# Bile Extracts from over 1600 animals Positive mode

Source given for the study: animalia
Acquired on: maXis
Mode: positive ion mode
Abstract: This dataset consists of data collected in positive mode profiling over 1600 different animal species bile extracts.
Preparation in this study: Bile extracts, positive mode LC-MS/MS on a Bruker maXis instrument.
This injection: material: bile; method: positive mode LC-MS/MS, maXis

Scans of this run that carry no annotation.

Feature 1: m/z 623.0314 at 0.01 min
540.005, 999
623.033, 924
477.989, 404
558.021, 379
393.969, 232
475.993, 220
455.990, 217
413.976, 155
415.973, 151
541.010, 136
331.955, 133
351.961, 108
289.942, 85
457.982, 66
287.949, 64
373.962, 55
353.954, 53
329.960, 52
478.987, 50
311.942, 46
269.939, 45
309.951, 43

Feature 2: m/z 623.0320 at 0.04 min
540.006, 999
623.033, 896
477.988, 355
558.014, 322
393.970, 219
455.985, 201
475.991, 196
331.955, 141
415.973, 135
413.975, 124
541.009, 105
351.963, 77
457.983, 76
289.943, 69
353.957, 62
329.961, 53
287.950, 51
291.941, 45
125.992, 44

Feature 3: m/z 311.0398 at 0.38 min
136.076, 999
165.055, 577
123.046, 344
175.119, 332
147.044, 190
182.081, 152
119.050, 100
175.007, 80
116.072, 72
112.049, 66
136.043, 61
200.135, 61
119.031, 61
137.078, 60
257.074, 53
132.110, 48
151.060, 48
97.077, 47
293.085, 47
162.999, 44
213.121, 44
167.063, 42

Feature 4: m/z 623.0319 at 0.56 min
540.006, 999
623.035, 800
477.989, 469
558.015, 364
393.970, 237
475.996, 233
455.989, 188
413.979, 178
541.006, 143
331.953, 142
415.972, 141
351.958, 120
289.947, 80
457.997, 77
478.992, 76
353.952, 70
395.968, 69
290.926, 62
373.968, 61
125.994, 60
287.944, 58
329.957, 54

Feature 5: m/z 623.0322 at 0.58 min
540.007, 999
623.033, 913
477.988, 362
558.016, 336
475.994, 266
393.970, 207
455.987, 184
331.955, 150
413.979, 136
415.971, 112
541.011, 107
333.948, 99
457.979, 77
351.962, 74
289.943, 63
287.945, 60
478.994, 59
246.928, 55
311.951, 53
125.993, 51
290.925, 50
395.968, 45

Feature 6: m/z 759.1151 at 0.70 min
622.025, 999
121.065, 492
623.035, 203
138.092, 79
140.084, 64
624.038, 52
136.065, 50
540.003, 43
299.051, 42
354.083, 41

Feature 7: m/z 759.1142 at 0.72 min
622.028, 999
121.065, 426
623.040, 173
140.086, 172
167.054, 83
540.018, 74
621.938, 74
138.086, 72
136.067, 61
285.005, 47
539.970, 47
239.095, 46
431.154, 46
477.956, 46
355.077, 43
147.110, 42
366.147, 41

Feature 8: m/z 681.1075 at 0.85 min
622.035, 999
623.032, 167
621.926, 139
188.060, 99
249.095, 64
179.032, 58
147.122, 56
282.095, 56
558.013, 54
593.205, 51
276.133, 50
367.142, 49
621.822, 49
296.154, 48
400.133, 48
401.203, 48

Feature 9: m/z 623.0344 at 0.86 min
540.008, 999
623.033, 966
477.990, 391
558.017, 354
475.996, 284
393.970, 253
455.988, 200
413.976, 195
415.972, 147
331.956, 136
541.006, 126
351.959, 109
289.945, 101
457.983, 77
373.963, 60
478.989, 57
290.928, 54
329.961, 52
292.925, 50
287.945, 48
353.959, 48
204.976, 45

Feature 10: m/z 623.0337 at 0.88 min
540.006, 999
623.032, 825
477.990, 372
558.016, 337
475.994, 235
393.969, 190
455.987, 170
413.975, 166
415.971, 162
541.010, 112
331.950, 109
351.961, 79
289.942, 74
457.984, 48
287.947, 47
269.938, 47
353.952, 46
395.965, 46
290.927, 45
329.959, 44
559.017, 43
478.973, 41

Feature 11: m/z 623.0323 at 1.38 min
540.008, 999
623.033, 937
477.989, 444
558.019, 367
475.993, 249
393.971, 240
455.989, 225
413.979, 165
415.974, 154
331.951, 142
541.014, 118
351.960, 115
353.952, 81
457.981, 79
289.944, 68
290.928, 60
291.940, 59
269.939, 58
125.993, 52
333.948, 49
329.961, 49
349.965, 49

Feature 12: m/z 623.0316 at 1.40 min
540.007, 999
623.034, 883
477.988, 417
558.018, 326
393.973, 249
475.993, 232
455.985, 213
413.978, 169
415.973, 150
541.010, 115
331.954, 109
351.961, 84
457.979, 61
269.939, 57
289.940, 57
333.948, 47
329.952, 46
373.966, 45
353.955, 44
395.964, 42
478.988, 42
291.940, 42

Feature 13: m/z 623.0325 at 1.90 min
540.006, 999
623.032, 846
477.990, 435
558.017, 329
455.987, 248
475.996, 233
393.971, 232
415.973, 159
413.978, 154
541.007, 146
331.954, 124
351.959, 95
289.943, 83
457.981, 66
353.956, 57
478.990, 55
395.968, 54
373.963, 53
287.951, 52
291.938, 48
290.929, 47
411.985, 46

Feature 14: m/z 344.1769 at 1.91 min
327.081, 999
233.033, 353
251.054, 214
328.072, 212
153.076, 150
197.127, 130
201.128, 115
152.061, 104
228.097, 102
251.004, 99
183.112, 97
242.088, 92
169.097, 88
215.026, 83
229.097, 80
229.077, 78
153.055, 77
216.102, 75
309.047, 73
171.120, 66
171.085, 65
293.080, 62

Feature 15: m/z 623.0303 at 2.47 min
540.006, 999
623.030, 921
477.988, 395
558.017, 298
393.970, 237
475.991, 225
455.986, 197
413.978, 168
415.965, 129
331.952, 120
541.010, 113
457.985, 79
353.954, 72
351.960, 69
289.942, 60
287.947, 57
290.929, 53
478.993, 48
333.952, 46
291.942, 45
395.963, 45
245.937, 43

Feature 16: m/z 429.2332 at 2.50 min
215.139, 999
187.108, 238
229.156, 185
216.146, 139
185.137, 118
183.114, 118
157.135, 117
226.118, 112
185.091, 106
215.108, 104
230.155, 100
143.118, 99
124.080, 95
148.058, 91
297.223, 90
185.162, 89
230.097, 83
225.120, 82
314.168, 81
98.057, 80
253.118, 79
147.078, 78

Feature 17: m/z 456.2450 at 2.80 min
229.157, 999
309.147, 460
239.139, 165
182.045, 133
167.085, 92
139.090, 90
208.033, 83
199.113, 69
195.083, 67
230.160, 66
129.067, 65
207.997, 63
148.116, 61
220.100, 60
310.145, 60
228.110, 57
183.113, 54
213.162, 53
182.013, 52
229.102, 52
308.123, 52
168.077, 51

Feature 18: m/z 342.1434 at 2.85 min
105.036, 999
106.030, 552
327.077, 315
175.085, 217
233.039, 114
153.075, 102
251.055, 82
180.068, 77
328.084, 76
105.983, 60
106.005, 59
136.075, 58
252.054, 56
215.028, 55
107.035, 50
176.095, 49
114.064, 46
130.053, 45
228.108, 42
116.077, 42
148.042, 42

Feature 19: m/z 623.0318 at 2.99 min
540.007, 999
623.031, 942
477.988, 464
558.017, 322
475.993, 254
393.969, 216
455.987, 193
413.976, 161
331.954, 155
415.971, 138
541.009, 133
351.957, 124
457.984, 87
289.945, 73
125.994, 61
329.956, 60
175.121, 57
353.955, 55
559.020, 51
290.927, 48
269.935, 47
291.941, 46

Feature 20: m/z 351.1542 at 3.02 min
220.096, 999
105.034, 952
183.113, 182
201.096, 181
106.035, 143
116.072, 136
121.028, 132
174.092, 122
165.102, 120
175.098, 106
132.088, 101
174.069, 95
164.071, 94
133.072, 87
256.115, 85
349.179, 84
119.084, 82
213.121, 79
218.086, 78
203.105, 74
136.078, 72
145.076, 71

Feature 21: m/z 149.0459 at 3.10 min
115.007, 999
149.044, 924
133.019, 781
134.011, 484
135.010, 409
119.069, 304

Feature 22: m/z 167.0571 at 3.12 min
151.025, 999
167.060, 440
133.012, 350
152.024, 311
115.008, 309
120.080, 238
132.996, 224
122.992, 202
133.033, 190
153.024, 163

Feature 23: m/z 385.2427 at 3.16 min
215.141, 999
136.042, 979
143.117, 109
115.084, 88
229.161, 85
205.093, 81
137.040, 76
327.075, 68
268.130, 63
269.199, 63
197.138, 61
169.132, 61
138.057, 55
173.128, 55
116.071, 54
217.107, 54
161.079, 52
192.103, 50
191.107, 49
147.085, 48
199.111, 48
241.130, 47

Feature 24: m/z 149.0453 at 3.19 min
123.095, 999
133.018, 959
134.013, 671
132.097, 559

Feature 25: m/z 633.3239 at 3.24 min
175.120, 999
339.163, 494
240.099, 448
311.178, 269
147.081, 195
176.125, 195
213.158, 154
185.162, 145
251.116, 134
243.057, 122
212.104, 122
166.043, 113
114.072, 109
227.180, 99
295.156, 96
177.030, 95
211.107, 95
195.080, 94
631.310, 91
299.065, 90
277.192, 87
195.117, 86

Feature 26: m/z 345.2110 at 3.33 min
327.080, 999
233.040, 209
187.107, 201
183.113, 200
200.142, 187
328.062, 166
269.094, 112
251.045, 110
102.054, 104
141.103, 103
110.030, 98
209.132, 98
201.125, 91
282.180, 86
217.125, 81
230.108, 78
152.067, 78
186.127, 75
211.154, 74
199.148, 73
234.036, 73
137.049, 69

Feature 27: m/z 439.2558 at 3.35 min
215.140, 999
383.223, 326
385.232, 285
367.226, 261
349.214, 249
369.244, 235
365.212, 230
241.093, 212
197.127, 208
145.102, 194
205.121, 171
201.126, 169
351.241, 159
169.102, 154
131.085, 150
184.070, 145
185.096, 143
195.116, 137
333.223, 134
368.225, 131
149.098, 131
241.126, 130

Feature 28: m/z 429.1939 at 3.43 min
313.214, 999
295.206, 599
411.185, 308
331.223, 262
173.096, 224
159.119, 223
277.195, 218
187.109, 192
429.191, 191
213.166, 172
314.218, 169
203.143, 156
313.170, 155
145.103, 153
109.106, 145
107.089, 143
332.235, 138
135.117, 135
199.155, 130
301.116, 127
185.168, 126
215.142, 126

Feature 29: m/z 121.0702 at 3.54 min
109.078, 999
95.062, 884
96.070, 855
97.078, 160
110.081, 121
107.059, 72
108.068, 47
99.035, 47

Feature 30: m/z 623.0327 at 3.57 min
540.005, 999
623.033, 954
477.989, 416
558.017, 325
475.992, 218
455.987, 208
393.971, 191
413.974, 131
331.955, 119
541.008, 119
415.970, 117
351.962, 79
478.987, 67
289.944, 65
290.930, 64
457.986, 62
227.113, 59
352.942, 57
329.958, 53
269.938, 50
353.943, 47
287.945, 42

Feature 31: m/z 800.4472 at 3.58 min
227.114, 999
210.088, 203
228.118, 115
156.078, 74
110.073, 48
209.103, 41

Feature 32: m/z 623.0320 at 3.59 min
540.007, 999
623.031, 791
477.990, 319
558.019, 272
475.994, 211
393.970, 210
455.986, 167
415.975, 147
413.978, 130
541.010, 122
331.956, 99
351.960, 86
457.983, 80
289.945, 75
333.951, 52
290.932, 51
373.967, 50
287.946, 46
353.961, 44
125.994, 41

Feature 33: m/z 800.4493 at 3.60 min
227.114, 999
210.084, 177
228.117, 134
156.081, 93
209.102, 91
181.110, 52
114.067, 44
229.122, 43

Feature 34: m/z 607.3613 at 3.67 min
518.292, 999
251.181, 680
536.305, 569
500.287, 427
519.296, 366
126.023, 326
375.269, 288
393.280, 242
319.232, 229
310.169, 199
264.091, 191
537.310, 177
269.183, 175
236.061, 172
501.281, 163
347.274, 157
520.301, 138
211.146, 137
279.206, 134
184.066, 130
158.088, 124
249.168, 120

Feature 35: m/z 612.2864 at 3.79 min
612.286, 999
610.271, 419
592.261, 352
256.016, 240
593.263, 140
594.268, 135
556.261, 85
536.233, 72
574.252, 61
538.247, 45
238.005, 43
274.029, 42
595.277, 38
219.998, 38
576.265, 38
518.226, 33
575.260, 28
557.260, 28
596.265, 26
537.232, 25
199.990, 24
558.260, 24

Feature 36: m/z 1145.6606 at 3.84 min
536.302, 999
554.313, 941
520.307, 777
572.324, 624
538.317, 550
518.293, 441
537.305, 367
555.320, 304
556.326, 304
574.335, 290
502.299, 271
521.309, 255
573.331, 212
539.325, 191
462.268, 130
519.295, 127
500.280, 117
480.277, 107
557.325, 100
522.317, 93
503.306, 82
575.338, 78

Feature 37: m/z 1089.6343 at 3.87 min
520.308, 999
556.331, 533
538.318, 420
502.297, 357
521.311, 337
574.339, 247
557.332, 177
539.322, 123
503.300, 115
522.310, 104
575.340, 78
462.267, 58
558.330, 47
480.278, 43

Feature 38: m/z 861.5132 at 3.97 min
520.308, 999
556.328, 525
538.318, 500
502.297, 410
521.310, 316
574.340, 290
557.332, 192
539.322, 175
503.300, 149
575.342, 111
522.309, 100
558.327, 67
540.320, 54
253.196, 43

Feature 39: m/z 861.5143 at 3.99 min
520.308, 999
538.318, 573
556.328, 496
502.298, 455
521.311, 342
574.340, 254
539.322, 196
557.332, 164
503.301, 155
522.309, 105
575.344, 86
540.321, 69
558.332, 59
253.195, 48
504.301, 48

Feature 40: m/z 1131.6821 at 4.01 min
520.308, 999
538.319, 579
556.329, 423
502.298, 421
521.313, 339
539.322, 196
574.340, 182
522.314, 168
503.303, 141
557.329, 118
540.329, 72
504.307, 63
575.345, 57
558.336, 50
556.247, 46
523.313, 44
253.196, 41

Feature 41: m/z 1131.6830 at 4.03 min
520.309, 999
538.320, 629
502.298, 487
556.329, 449
521.313, 345
539.321, 221
522.317, 190
574.336, 172
503.301, 146
557.331, 127
540.323, 104
504.302, 70
575.339, 64
523.320, 63
253.197, 45

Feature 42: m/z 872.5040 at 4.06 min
520.306, 999
538.315, 738
502.298, 523
556.328, 464
596.324, 372
521.310, 367
574.341, 322
539.321, 261
557.330, 179
503.298, 174
597.322, 156
578.311, 127
575.344, 111
522.308, 103
540.321, 80
504.301, 63
558.326, 57
579.315, 53
591.368, 49
598.324, 44
253.192, 43
576.341, 41

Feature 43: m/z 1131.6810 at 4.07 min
520.308, 999
538.318, 685
556.328, 529
502.297, 409
574.340, 392
521.311, 325
539.321, 218
557.332, 183
522.315, 158
503.301, 140
575.342, 127
540.323, 84
558.331, 64
504.304, 59
576.341, 47
523.318, 41

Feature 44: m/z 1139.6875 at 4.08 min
574.340, 999
556.329, 706
538.317, 519
520.308, 401
536.303, 271
575.345, 270
557.333, 218
572.323, 201
554.314, 168
539.319, 146
518.293, 140
521.309, 130
502.299, 111
576.340, 104
558.333, 93
522.313, 70
540.320, 61
537.305, 54
500.282, 51
573.327, 43
555.317, 41
566.281, 40

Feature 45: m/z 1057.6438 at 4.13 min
522.323, 999
540.333, 348
523.327, 333
504.312, 192
464.281, 124
541.337, 109
524.324, 91
558.344, 86
505.315, 60
520.309, 49

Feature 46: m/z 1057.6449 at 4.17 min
522.323, 999
523.327, 315
540.334, 279
504.314, 186
464.283, 94
524.323, 91
541.337, 85
505.315, 52
558.336, 43

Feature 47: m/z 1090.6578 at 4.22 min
522.323, 999
540.334, 456
523.328, 311
558.345, 234
504.312, 180
541.336, 146
524.323, 90
559.347, 74
505.319, 67
502.295, 46
542.335, 43

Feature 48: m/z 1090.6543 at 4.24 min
522.324, 999
558.346, 404
540.334, 324
523.327, 308
504.314, 183
559.348, 127
541.338, 110
524.323, 89
505.313, 66
560.347, 42

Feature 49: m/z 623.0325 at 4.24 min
540.005, 999
623.032, 878
477.989, 352
558.017, 318
393.969, 227
475.993, 198
455.986, 173
413.977, 153
541.010, 112
331.953, 110
415.973, 108
289.944, 72
457.981, 69
351.957, 62
287.949, 52
353.957, 46
329.958, 41

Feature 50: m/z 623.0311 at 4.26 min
540.006, 999
623.031, 925
477.987, 399
558.015, 367
393.972, 249
475.994, 210
455.987, 196
413.977, 142
415.974, 123
541.006, 121
331.954, 117
351.958, 97
289.943, 81
478.988, 59
333.947, 52
395.969, 52
353.955, 50
457.982, 50
329.957, 44
291.939, 43

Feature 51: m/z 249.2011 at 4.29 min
240.194, 999
222.187, 345
241.204, 209
223.188, 62
95.093, 56
188.145, 46

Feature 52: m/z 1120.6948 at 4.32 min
522.324, 999
523.327, 724
558.345, 389
524.326, 317
559.348, 317
540.334, 309
541.337, 233
504.313, 181
560.347, 152
505.316, 121
542.336, 114
525.328, 77
506.316, 47
561.349, 43

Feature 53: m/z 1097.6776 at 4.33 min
522.323, 999
523.327, 357
540.337, 274
558.344, 248
504.315, 175
541.334, 139
524.326, 136
559.353, 124
505.318, 74
502.306, 59
542.336, 48

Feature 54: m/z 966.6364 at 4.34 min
522.323, 999
523.326, 370
504.315, 329
540.336, 194
558.345, 167
524.323, 104
505.317, 100
541.339, 61
126.024, 50
236.056, 50
559.348, 46

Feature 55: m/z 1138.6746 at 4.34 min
580.327, 999
581.331, 354
562.320, 214
522.323, 199
523.327, 143
558.345, 114
582.332, 113
544.303, 109
559.347, 106
560.348, 86
524.326, 84
563.321, 77
540.331, 68
541.338, 61
504.308, 43

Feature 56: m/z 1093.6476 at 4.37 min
522.324, 999
558.345, 311
523.326, 299
540.333, 283
504.313, 205
559.350, 111
524.325, 106
541.335, 87
505.317, 72
536.304, 55

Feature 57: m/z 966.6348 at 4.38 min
522.322, 999
523.326, 359
504.310, 250
540.328, 170
505.319, 113
558.345, 94
524.330, 89
559.342, 59
541.331, 54
264.095, 44
236.059, 41

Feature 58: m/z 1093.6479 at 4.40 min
522.324, 999
523.327, 334
558.346, 293
540.335, 278
504.316, 195
559.348, 120
524.326, 94
541.336, 81
505.316, 64
536.301, 63

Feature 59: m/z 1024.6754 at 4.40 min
522.325, 999
523.326, 269
558.346, 246
504.312, 215
540.338, 150
524.327, 130
505.322, 118
541.340, 77
559.348, 73
379.297, 51
236.062, 45

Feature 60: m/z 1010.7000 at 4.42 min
522.323, 999
523.326, 321
558.343, 275
540.337, 255
504.313, 213
524.323, 96
559.347, 96
505.317, 81
541.336, 69
